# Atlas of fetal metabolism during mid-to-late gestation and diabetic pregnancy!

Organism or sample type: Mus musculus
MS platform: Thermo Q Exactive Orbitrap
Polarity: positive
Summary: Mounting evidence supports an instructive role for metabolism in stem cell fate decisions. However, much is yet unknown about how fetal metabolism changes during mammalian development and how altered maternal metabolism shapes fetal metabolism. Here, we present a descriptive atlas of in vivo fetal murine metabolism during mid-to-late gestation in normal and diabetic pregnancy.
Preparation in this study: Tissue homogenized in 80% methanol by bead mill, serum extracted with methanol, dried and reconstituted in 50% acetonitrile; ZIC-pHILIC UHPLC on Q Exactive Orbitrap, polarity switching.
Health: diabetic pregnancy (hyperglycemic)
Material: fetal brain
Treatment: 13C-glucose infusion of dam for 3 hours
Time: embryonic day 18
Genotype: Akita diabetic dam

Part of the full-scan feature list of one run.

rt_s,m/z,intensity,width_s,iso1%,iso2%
980,140.9713,5.5e4,65,-,-
980,206.9431,4.1e4,37,-,-
980,308.8853,3.3e4,24,-,-
980,250.9327,2.7e4,45,-,-
980,180.9638,2.7e4,37,-,-
980,374.8566,2.4e4,24,-,-
980,226.9040,2.1e4,27,-,-
980,228.9507,1.7e4,68,-,-
980,266.8965,1.4e4,20,-,-
980,362.0224,1.2e4,41,-,-
980,480.8198,1.1e4,21,-,-
980,402.0150,9.6e3,31,-,-
980,294.9052,8.1e3,17,-,-
980,204.9223,8.0e3,41,-,-
980,450.8503,6.5e3,21,-,-
980,352.8750,6.2e3,14,-,-
983,484.8946,4.6e4,24,-,-
983,358.8793,3.7e4,21,17,-
983,398.8720,2.7e4,24,-,-
983,464.8437,2.4e4,21,-,-
983,312.9066,2.4e4,24,-,-
983,378.8786,1.9e4,24,-,-
983,414.8490,1.7e4,21,-,-
983,356.8966,1.6e4,24,-,-
983,286.9279,1.2e4,17,-,-
983,546.7916,9.9e3,13,-,-
983,570.8081,8.6e3,17,-,-
983,306.9017,7.7e3,20,-,-
987,444.8501,1.2e4,20,-,-
990,340.8813,1.5e5,27,-,-
990,424.8637,8.9e4,24,-,-
990,694.8464,6.1e4,24,9,-
990,136.0215,4.9e4,189,-,-
990,590.8549,3.5e4,20,-,-
990,579.8641,2.1e4,17,-,-
990,612.8370,1.1e4,14,-,-
990,717.3301,9.9e3,14,129,-
990,658.7731,7.9e3,14,-,-
990,678.7864,6.9e3,20,-,-
990,81.0176,6.7e3,266,-,-
990,506.8507,6.7e3,14,-,-
990,173.1364,6.2e3,226,-,-
993,380.8996,1.8e5,30,5,-
993,526.8823,1.6e5,27,8,-
993,402.8817,1.2e5,27,-,-
993,632.8463,1.2e5,20,9,-
993,716.8285,1.1e5,20,11,-
993,548.8642,1.1e5,24,9,-
993,486.8640,9.8e4,24,-,-
993,800.8108,9.5e4,20,14,-
993,380.8739,8.7e4,24,-,-
993,570.8459,7.8e4,24,-,-
993,464.8819,7.8e4,27,-,-
993,884.7931,7.4e4,20,12,-
993,446.8454,7.1e4,24,-,-
993,654.8282,6.7e4,20,-,-
993,610.8643,6.2e4,27,-,-
993,674.8374,5.0e4,20,-,-
993,676.8099,4.6e4,20,-,-
993,705.8376,4.3e4,17,-,-
993,738.8103,4.1e4,20,-,-
993,758.8195,4.1e4,20,-,-
993,442.9000,4.0e4,27,-,-
993,842.8023,3.9e4,17,-,-
993,968.7755,3.9e4,20,-,-
993,778.8288,3.7e4,24,-,-
993,621.8552,3.7e4,20,-,-
993,822.7924,3.5e4,20,-,-
993,508.8460,3.5e4,24,-,-
993,592.8276,3.5e4,24,-,-
993,663.8465,3.5e4,20,-,-
993,643.8373,3.3e4,17,-,-
993,685.8281,3.2e4,20,-,-
993,926.7847,3.2e4,17,-,-
993,552.8099,3.2e4,24,-,-
993,727.8190,3.0e4,17,-,-
993,698.7929,3.0e4,24,-,-
993,811.8015,2.9e4,17,-,-
993,486.8379,2.7e4,24,-,-
993,769.8103,2.7e4,17,-,-
993,853.7927,2.7e4,17,-,-
993,747.8288,2.6e4,20,-,-
993,906.7750,2.6e4,20,-,-
993,601.8462,2.5e4,17,-,-
993,614.8112,2.5e4,24,-,-
993,789.8203,2.2e4,14,-,-
993,937.7758,2.0e4,17,-,-
993,530.8299,2.0e4,20,-,-
993,696.8190,1.9e4,14,-,-
993,559.8553,1.8e4,17,-,-
993,895.7848,1.8e4,14,-,-
993,760.7918,1.7e4,17,-,-
993,212.0330,1.6e4,92,-,-
993,831.8114,1.6e4,14,-,-
993,358.8920,1.6e4,24,-,-
993,780.8014,1.6e4,14,-,-
993,873.8034,1.6e4,14,-,-
993,862.8128,1.6e4,20,-,-
993,946.7948,1.5e4,24,-,-
993,782.7753,1.4e4,24,-,-
993,864.7832,1.4e4,14,-,-
993,990.7575,1.3e4,14,-,-
993,819.7876,1.2e4,17,-,-
993,665.8187,1.1e4,14,-,-
993,517.8643,1.1e4,14,-,-
993,257.1490,1.0e4,96,-,-
993,664.3480,1.0e4,14,-,-
993,528.8549,9.1e3,17,-,-
993,675.3390,8.7e3,14,-,-
993,720.7760,8.6e3,20,-,-
993,804.7562,7.9e3,14,-,-
997,358.9177,1.1e5,30,-,-
997,212.9355,6.4e4,27,-,-
997,252.9278,6.3e4,27,-,-
997,142.0054,2.9e4,65,-,-
997,208.9383,2.8e4,34,-,-
997,128.9690,2.4e4,24,-,-
997,724.8152,2.1e4,17,-,-
997,850.7882,1.9e4,17,-,-
997,892.7805,1.7e4,14,-,-
997,636.7928,1.7e4,20,-,-
997,713.8239,1.5e4,17,-,-
997,861.7798,1.4e4,14,-,-
997,934.7711,1.3e4,14,-,-
997,777.7967,1.3e4,17,-,-
997,169.0036,1.0e4,27,-,-
997,168.9700,1.0e4,27,-,-
997,168.9532,9.2e3,20,-,-
997,212.0731,7.3e3,27,-,-
997,945.7632,7.3e3,17,-,-
1000,106.9718,2.2e5,20,-,-
1000,274.9356,1.8e5,27,-,-
1000,105.0426,2.5e4,27,-,-
1000,682.8241,2.3e4,14,-,-
1000,766.8059,2.2e4,17,-,-
1000,808.7971,2.0e4,14,-,-
1000,640.8327,1.9e4,17,-,-
1000,693.8144,1.7e4,14,-,-
1000,629.8418,1.7e4,17,-,-
1000,147.9979,1.7e4,20,-,-
1000,598.8415,1.6e4,17,-,-
1000,671.8328,1.6e4,17,-,-
1000,735.8056,1.6e4,17,-,-
1000,216.0662,1.4e4,65,-,-
1000,609.8322,1.4e4,14,-,-
1000,651.8239,1.4e4,17,-,-
1000,184.9611,1.4e4,68,-,-
1000,755.8157,1.3e4,14,-,-
1000,143.9847,8.6e3,14,-,-
1000,144.1382,6.5e3,246,-,-
1003,356.8550,5.5e4,17,-,-
1003,732.8022,4.2e4,13,-,-
1003,648.8202,4.2e4,17,-,-
1003,564.8380,4.0e4,13,-,-
1003,418.8556,3.4e4,13,-,-
1003,816.7841,3.1e4,14,-,-
1003,502.8377,3.1e4,13,-,-
1003,396.8477,3.0e4,13,-,-
1003,670.8021,2.7e4,14,-,-
1003,480.8559,2.7e4,13,-,-
1003,626.8383,2.5e4,13,-,-
1003,586.8195,2.3e4,13,-,-
1003,462.8193,2.3e4,13,-,-
1003,710.8202,2.2e4,13,-,-
1003,440.8380,2.2e4,13,-,-
1003,84.9117,1.7e4,27,-,-
1003,690.8110,1.7e4,10,-,-
1003,630.7826,1.0e4,27,-,-
1003,213.1453,7.8e3,17,-,-
1007,312.8913,1.4e5,17,-,-
1007,290.8836,1.1e5,17,-,-
1007,334.8732,1.0e5,17,-,-
1007,396.8737,7.1e4,17,-,-
1007,542.8560,7.0e4,17,-,-
1007,374.8917,4.0e4,17,-,-
1007,268.9017,3.1e4,14,-,-
1007,144.9731,2.1e4,17,-,-
1007,458.8736,2.0e4,13,-,-
1007,252.8894,1.7e4,14,-,-
1007,642.8115,1.7e4,14,-,-
1007,224.9121,1.5e4,24,-,-
1007,714.7676,1.4e4,13,-,-
1007,218.8954,1.1e4,14,-,-
1007,144.9203,1.0e4,14,-,-
1010,350.8472,7.7e4,14,-,-
1010,306.8576,7.7e4,14,-,-
1010,228.9094,6.6e4,17,-,-
1010,290.9095,6.0e4,17,-,-
1010,558.8301,5.3e4,14,-,-
1010,412.8476,5.2e4,14,-,-
1010,186.9178,4.7e4,17,-,-
1010,272.0325,2.1e4,38,-,-
1010,308.8814,1.3e4,17,-,-
1010,228.0063,1.2e4,34,-,-
1014,266.8651,2.2e5,17,-,-
1014,122.9456,2.1e5,34,-,-
1014,328.8653,1.0e5,17,-,-
1014,202.8918,9.8e4,24,-,-
1014,244.8833,8.0e4,21,-,-
1014,366.8212,6.0e4,17,-,-
1014,322.8315,5.6e4,21,-,-
1014,428.8215,5.6e4,17,-,-
1014,574.8040,4.6e4,14,-,-
1014,612.7596,3.5e4,10,-,-
1014,390.8657,3.0e4,14,-,-
1014,268.8632,2.9e4,17,-,-
1014,388.8030,2.3e4,14,-,-
1014,490.8217,2.3e4,14,-,-
1014,156.9453,2.2e4,52,-,-
1014,284.8757,1.3e4,28,-,-
1014,136.9461,9.6e3,35,-,-
1014,78.9636,8.3e3,21,-,-
1017,344.8393,1.3e5,24,-,-
1017,306.8834,8.2e4,24,-,-
1017,444.7953,7.0e4,38,-,-
1017,80.9543,6.8e4,34,-,-
1017,382.7951,5.9e4,42,-,-
1017,284.8371,5.6e4,28,-,-
1017,590.7779,5.4e4,14,-,-
1017,506.7959,4.1e4,35,-,-
1017,628.7342,3.9e4,14,-,-
1017,406.8397,3.9e4,17,-,-
1017,160.9226,3.0e4,31,-,-
1017,728.6897,2.8e4,38,-,-
1017,160.8781,2.8e4,28,-,-
1017,346.8370,2.5e4,24,-,-
1017,528.7776,2.4e4,14,-,-
1017,160.8462,1.8e4,28,-,-
1017,828.6453,1.8e4,41,-,-
1017,404.7772,1.7e4,48,-,-
1017,466.7773,1.7e4,17,-,-
1017,730.6881,1.7e4,17,-,-
1017,592.7761,1.6e4,35,-,-
1017,94.9185,1.6e4,24,-,-
1017,124.9437,1.6e4,31,-,-
1017,246.8816,1.3e4,17,-,-
1017,340.8037,1.3e4,34,-,-
1017,766.6447,1.2e4,45,-,-
1017,508.7938,1.1e4,31,-,-
1017,666.6895,1.0e4,45,-,-
1017,113.0599,8.3e3,354,-,-
1017,200.9350,8.2e3,21,-,-
1020,218.8656,1.2e5,28,-,-
1020,606.7518,7.0e4,45,-,-
1020,338.8055,4.6e4,42,-,-
1020,744.6634,3.4e4,45,31,54
1020,706.7072,2.7e4,34,-,-
1020,544.7519,2.7e4,45,-,-
1020,524.7678,2.4e4,28,-,-
1020,608.7498,2.3e4,41,-,-
1020,164.8975,2.3e4,28,-,-
1020,222.9015,2.2e4,24,-,-
1020,446.7931,2.1e4,42,-,-
1020,646.7061,2.1e4,41,-,-
1020,384.7929,1.6e4,41,-,-
1020,94.9264,1.6e4,20,-,-
1020,634.7163,1.5e4,35,-,-
1020,482.7517,1.3e4,51,-,-
1020,582.7073,1.2e4,48,-,-
1020,626.7255,1.1e4,41,-,-
1020,546.7498,1.1e4,41,-,-
1020,675.7069,9.9e3,31,-,-
1020,676.7059,9.7e3,35,-,-
1020,830.6430,9.4e3,21,-,-
1020,930.5988,9.3e3,35,-,-
1020,81.9884,8.6e3,14,-,-
1020,332.1613,8.6e3,38,-,-
1020,279.0926,7.4e3,83,-,-
1020,78.9485,7.4e3,14,-,-
1024,376.7871,1.9e5,21,-,-
1024,360.8131,1.9e5,28,-,-
1024,322.8574,1.8e5,28,-,-
1024,314.7868,1.7e5,21,-,-
1024,238.8753,1.5e5,24,-,-
1024,140.9174,1.1e5,24,-,-
1024,438.7874,1.1e5,21,-,-
1024,300.8110,9.2e4,24,-,-
1024,622.7256,8.7e4,55,-,-
1024,180.8712,8.7e4,24,-,-
1024,243.9802,8.5e4,48,-,-
1024,460.7693,8.5e4,31,-,-
1024,79.9903,7.5e4,24,-,-
1024,422.8135,7.4e4,24,-,-
1024,234.8395,7.3e4,21,-,-
1024,340.8291,7.1e4,24,-,-
1024,262.8553,7.1e4,24,-,-
1024,522.7698,6.5e4,28,-,-
1024,398.7692,6.1e4,31,-,-
1024,277.0944,5.6e4,72,-,-
1024,316.7848,5.6e4,21,-,-
1024,362.8110,5.4e4,24,-,-
1024,354.7791,4.5e4,24,-,-
1024,440.7853,4.3e4,21,-,-
1024,324.8551,4.0e4,28,-,-
1024,94.9546,4.0e4,21,-,-
1024,414.7434,3.9e4,21,-,-
1024,624.7240,3.7e4,55,-,-
1024,240.8733,3.5e4,24,-,-
1024,160.9553,3.4e4,24,-,-
1024,462.7672,3.3e4,31,-,-
1024,722.6807,3.0e4,28,-,-
1024,160.9248,2.9e4,28,-,-
1024,160.8807,2.7e4,17,-,-
1024,94.9199,2.7e4,17,-,-
1024,160.9080,2.5e4,31,-,-
1024,424.8112,2.4e4,24,-,-
1024,160.8940,2.4e4,28,-,-
1024,844.6197,2.2e4,28,-,-
1024,400.7673,1.9e4,31,-,-
1024,98.9262,1.7e4,21,-,-
1024,416.7412,1.7e4,17,-,-
1024,806.6634,1.6e4,35,-,-
1024,944.5768,1.6e4,31,-,-
1024,187.0728,1.6e4,31,-,-
1024,724.6801,1.5e4,28,-,-
1024,198.8983,1.5e4,24,-,-
1024,356.7770,1.5e4,28,-,-
1024,682.6632,1.3e4,52,-,-
1024,683.6945,1.2e4,28,-,-
1024,157.9795,1.2e4,72,-,-
1024,708.7059,1.1e4,35,-,-
1024,764.6367,1.1e4,24,-,-
1024,653.6938,1.0e4,41,-,-
1024,726.6841,1.0e4,31,-,-
1024,229.1198,1.0e4,24,-,-
1024,178.8468,8.4e3,14,-,-
1024,250.0642,8.3e3,41,-,-
1024,602.7156,8.1e3,45,-,-
1024,884.5714,7.5e3,24,-,-
1024,664.6798,7.0e3,41,-,-
1027,288.0063,9.2e4,62,8,16
1027,476.7434,7.6e4,21,-,-
1027,378.7850,6.2e4,21,-,-
1027,198.9226,5.8e4,62,-,-
1027,638.6992,5.7e4,21,-,-
1027,538.7437,5.5e4,21,-,-
1027,660.6815,5.2e4,28,31,58
1027,176.8671,4.6e4,21,-,-
1027,176.8998,4.6e4,24,-,-
1027,644.7077,4.2e4,45,-,-
1027,176.8688,3.9e4,21,-,-
1027,560.7254,3.5e4,52,-,-
1027,232.0400,3.4e4,65,-,-
1027,478.7414,3.2e4,21,-,-
1027,760.6371,3.0e4,24,49,63
1027,640.6981,2.9e4,21,-,-
1027,822.6381,2.7e4,21,-,-
1027,676.6551,2.7e4,17,-,-
1027,137.9802,2.5e4,90,-,-
1027,540.7417,2.4e4,21,-,-
1027,153.9576,2.3e4,90,-,-
1027,370.7535,2.0e4,17,-,-
1027,738.6537,2.0e4,21,-,-
1027,576.6990,2.0e4,24,-,-
1027,562.7235,1.8e4,28,-,-
1027,684.6932,1.8e4,31,-,-
1027,860.5945,1.8e4,21,-,-
1027,678.6535,1.6e4,17,-,-
1027,862.5926,1.5e4,21,-,-
1027,176.8651,1.5e4,20,-,-
1027,740.6537,1.5e4,17,59,81
1027,498.7258,1.4e4,24,-,-
1027,782.6188,1.4e4,48,-,-
1027,691.6806,1.4e4,17,-,-
1027,642.7004,1.4e4,52,-,-
1027,280.8273,1.3e4,14,-,-
1027,216.9089,1.3e4,68,-,-
1027,598.6805,1.2e4,52,-,-
1027,112.9314,1.2e4,79,-,-
1027,692.6811,1.1e4,17,-,-
1027,143.9267,1.1e4,14,-,-
1027,633.7163,1.1e4,38,-,-
1027,734.6707,1.0e4,38,-,-
1027,578.6971,1.0e4,17,-,-
1027,838.6104,9.9e3,17,-,-
1027,351.0985,9.4e3,24,-,-
1027,160.8920,9.3e3,24,-,-
1027,808.6619,9.1e3,41,-,-
1027,695.6836,8.9e3,35,-,-
1027,962.5467,8.7e3,14,-,-
1027,350.0066,8.6e3,24,-,-
1031,176.8484,3.2e4,24,-,-
1031,94.9334,1.7e4,21,-,-
1031,421.1725,1.7e4,75,-,-
1031,94.9049,1.6e4,31,-,-
1031,89.0690,1.4e4,28,-,-
1031,420.7512,1.4e4,61,-,-
1031,846.6193,1.3e4,38,-,-
1031,798.5924,1.2e4,21,-,-
1031,652.6933,1.2e4,45,-,-
1031,824.6377,1.2e4,52,-,-
1031,882.5743,1.1e4,45,-,-
1031,245.9786,1.1e4,45,-,-
1031,946.5744,9.6e3,41,-,-
1031,250.0938,9.2e3,48,-,-
1031,611.7027,8.4e3,31,-,-
1031,784.6495,8.0e3,17,-,-
1031,698.6365,7.9e3,41,-,-
1034,928.6019,1.3e4,45,-,-
1034,725.6843,9.8e3,31,-,-
